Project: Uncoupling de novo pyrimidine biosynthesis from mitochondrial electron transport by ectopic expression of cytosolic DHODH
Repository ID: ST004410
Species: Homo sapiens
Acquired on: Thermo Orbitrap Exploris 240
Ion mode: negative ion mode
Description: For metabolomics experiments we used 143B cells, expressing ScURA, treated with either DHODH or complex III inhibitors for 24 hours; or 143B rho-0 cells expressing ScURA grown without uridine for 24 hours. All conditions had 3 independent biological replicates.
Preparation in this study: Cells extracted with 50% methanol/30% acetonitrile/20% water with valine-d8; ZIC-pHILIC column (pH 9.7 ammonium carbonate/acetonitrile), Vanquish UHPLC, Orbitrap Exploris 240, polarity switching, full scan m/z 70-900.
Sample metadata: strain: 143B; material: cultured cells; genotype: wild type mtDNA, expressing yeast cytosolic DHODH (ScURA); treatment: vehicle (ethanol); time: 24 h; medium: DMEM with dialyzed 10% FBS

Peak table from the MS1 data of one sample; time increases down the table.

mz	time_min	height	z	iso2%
60.968	6.21	9.9e4	-	-
196.065	6.23	7.6e5	-	-
188.093	6.23	5.9e5	-	-
222.044	6.23	9.9e4	-	-
221.082	6.23	9.8e4	-	-
111.009	6.23	9.1e4	-	-
165.837	6.24	5.8e5	-	-
101.024	6.24	4.3e5	-	-
295.984	6.24	1.9e5	-	-
166.835	6.26	3.7e5	-	-
245.114	6.27	2.2e5	-	-
253.999	6.27	1.1e5	-	-
379.082	6.29	1.0e5	-	-
281.161	6.29	1.0e5	-	-
240.022	6.31	3.2e5	-	-
306.077	6.31	2.3e5	-	-
185.155	6.31	2.0e5	-	-
383.122	6.31	1.9e5	-	-
71.014	6.31	1.9e5	-	-
172.958	6.31	1.0e5	-	-
455.097	6.32	9.5e5	1	-
238.025	6.32	6.0e5	-	-
784.149	6.32	3.0e5	-	-
232.925	6.32	1.4e5	-	-
156.946	6.32	1.3e5	-	-
283.030	6.34	2.3e5	-	-
249.058	6.34	1.1e5	-	-
216.043	6.35	1.4e6	1	38
226.864	6.35	3.0e5	-	-
161.046	6.35	1.7e5	-	-
76.970	6.35	9.3e4	-	-
196.065	6.37	6.0e5	-	-
119.050	6.37	2.0e5	-	-
329.152	6.37	1.1e5	-	-
61.004	6.37	1.1e5	-	-
108.902	6.37	8.9e4	-	-
89.024	6.38	1.1e6	-	-
179.056	6.38	8.6e5	-	-
449.112	6.38	3.1e5	-	-
255.224	6.38	2.4e5	-	-
232.094	6.38	1.8e5	-	-
115.076	6.38	1.5e5	-	-
87.009	6.42	6.7e5	-	-
63.808	6.42	1.0e5	-	-
169.834	6.42	8.9e4	-	-
175.072	6.43	1.8e5	-	-
183.103	6.43	1.2e5	-	-
694.001	6.43	1.2e5	-	-
60.987	6.45	2.7e5	-	-
311.169	6.45	7.8e4	-	-
95.980	6.45	6.5e4	-	-
92.928	6.46	1.5e6	-	-
136.892	6.46	1.3e6	-	-
162.842	6.46	1.2e6	-	-
164.840	6.46	1.1e6	-	-
174.957	6.46	1.0e6	-	-
694.668	6.46	2.0e5	-	-
839.004	6.46	1.1e5	-	-
199.000	6.46	9.0e4	-	-
202.083	6.48	1.1e5	-	-
166.994	6.48	9.0e4	-	-
68.996	6.49	1.4e6	-	-
290.088	6.49	1.9e5	-	-
173.118	6.49	1.0e5	-	-
659.997	6.49	8.7e4	-	-
305.189	6.51	2.2e5	-	-
552.659	6.51	1.2e5	-	-
63.808	6.51	1.1e5	-	-
89.043	6.51	9.4e4	-	-
232.925	6.52	1.3e5	-	-
60.999	6.52	1.1e5	-	-
174.986	6.52	9.6e4	-	-
299.259	6.52	8.6e4	-	-
802.670	6.52	8.5e4	-	-
117.056	6.52	7.9e4	-	-
61.006	6.52	7.1e4	-	-
115.076	6.54	8.4e4	-	-
60.995	6.55	4.0e5	-	-
287.052	6.55	1.9e5	-	-
89.970	6.55	1.4e5	-	-
102.056	6.55	1.3e5	-	-
836.674	6.55	1.2e5	-	-
173.046	6.55	8.9e4	-	-
198.954	6.55	6.3e4	-	-
837.340	6.57	1.6e5	-	-
72.943	6.59	8.1e5	-	-
784.338	6.59	1.6e5	-	-
783.672	6.59	1.4e5	-	-
499.656	6.59	1.1e5	-	-
254.221	6.59	1.1e5	-	-
161.057	6.59	1.0e5	-	-
331.000	6.59	5.7e4	-	-
233.078	6.60	2.3e5	-	-
215.129	6.60	7.9e4	-	-
114.056	6.60	5.0e4	-	-
61.000	6.62	2.6e5	-	-
98.974	6.62	2.2e5	-	-
838.006	6.62	2.1e5	-	-
694.001	6.62	1.5e5	-	-
785.668	6.62	1.5e5	-	-
515.992	6.62	1.4e5	-	-
623.996	6.62	1.2e5	-	-
164.039	6.63	6.1e5	-	-
273.120	6.63	3.0e5	-	-
200.174	6.65	9.9e4	-	-
89.024	6.66	1.1e6	-	-
164.840	6.66	3.5e5	-	-
218.052	6.66	2.7e5	-	-
211.001	6.66	1.6e5	-	-
730.668	6.66	9.8e4	-	-
819.673	6.66	8.4e4	-	-
227.129	6.66	6.2e4	-	-
202.072	6.66	6.0e4	-	-
840.668	6.68	1.5e5	-	-
329.483	6.68	9.8e4	-	-
841.334	6.68	9.5e4	-	-
409.985	6.68	9.0e4	-	-
181.072	6.70	5.0e5	-	-
838.671	6.70	2.0e5	-	-
292.213	6.70	2.0e5	-	-
144.970	6.70	1.2e5	-	-
328.484	6.70	8.6e4	-	-
155.071	6.70	8.3e4	-	-
311.296	6.70	7.2e4	-	-
229.144	6.70	6.2e4	-	-
219.045	6.71	1.0e6	1	-
117.019	6.71	8.6e5	-	-
785.002	6.71	2.1e5	-	-
286.880	6.71	1.6e5	-	-
676.333	6.71	1.0e5	-	-
658.000	6.71	9.1e4	-	-
144.030	6.71	8.2e4	-	-
291.067	6.71	7.9e4	-	-
695.998	6.73	2.4e5	-	-
255.241	6.73	1.9e5	-	-
87.973	6.73	1.9e5	-	-
289.070	6.73	1.4e5	-	-
466.969	6.73	1.3e5	-	-
255.197	6.73	1.3e5	-	-
444.972	6.73	1.2e5	-	-
321.238	6.74	3.8e5	1	-
164.840	6.74	2.7e5	-	-
195.976	6.74	2.6e5	-	-
802.004	6.74	2.1e5	-	-
193.979	6.74	1.9e5	-	-
836.009	6.74	1.6e5	-	-
192.051	6.74	1.2e5	-	-
462.989	6.74	9.9e4	-	-
783.670	6.74	9.6e4	-	-
230.986	6.74	6.1e4	-	-
436.487	6.74	6.0e4	-	-
212.979	6.76	3.0e5	-	-
786.001	6.76	1.3e5	-	-
782.340	6.76	1.3e5	-	-
307.205	6.76	1.1e5	-	-
344.978	6.76	1.1e5	-	-
179.056	6.76	6.2e4	-	-
117.019	6.77	1.0e6	1	-
87.009	6.77	8.8e5	-	-
168.989	6.77	4.4e5	-	-
140.976	6.77	2.2e5	-	-
159.066	6.77	2.2e5	-	-
497.659	6.77	1.4e5	-	-
640.332	6.77	1.2e5	-	-
333.220	6.77	1.1e5	-	-
516.657	6.77	6.7e4	-	-
144.866	6.77	6.3e4	-	-
695.332	6.79	2.4e5	-	-
142.973	6.79	2.4e5	-	-
694.667	6.79	1.9e5	-	-
783.006	6.79	1.5e5	-	-
132.868	6.79	1.1e5	-	-
517.989	6.79	7.9e4	-	-
464.986	6.79	7.4e4	-	-
307.186	6.79	6.9e4	-	-
72.943	6.80	1.5e6	-	-
291.210	6.80	1.1e6	-	-
319.241	6.80	1.1e6	1	-
118.993	6.80	8.1e5	-	-
88.004	6.80	6.7e5	-	-
131.035	6.80	5.9e5	-	-
84.991	6.80	5.6e5	-	-
74.940	6.80	4.0e5	-	-
112.999	6.80	3.9e5	-	-
178.977	6.80	2.5e5	-	-
165.019	6.80	1.1e5	-	-
289.194	6.80	6.1e4	-	-
293.207	6.82	4.8e5	-	-
837.007	6.82	1.4e5	-	-
693.336	6.82	1.0e5	-	-
587.995	6.82	9.2e4	-	-
500.321	6.82	9.1e4	-	-
346.890	6.84	1.5e5	-	-
362.969	6.84	1.4e5	-	-
394.975	6.84	9.6e4	-	-
117.019	6.85	1.3e6	-	-
196.065	6.85	3.1e5	-	-
145.051	6.85	2.6e5	-	-
112.983	6.85	9.4e4	-	-
94.925	6.87	1.4e6	-	-
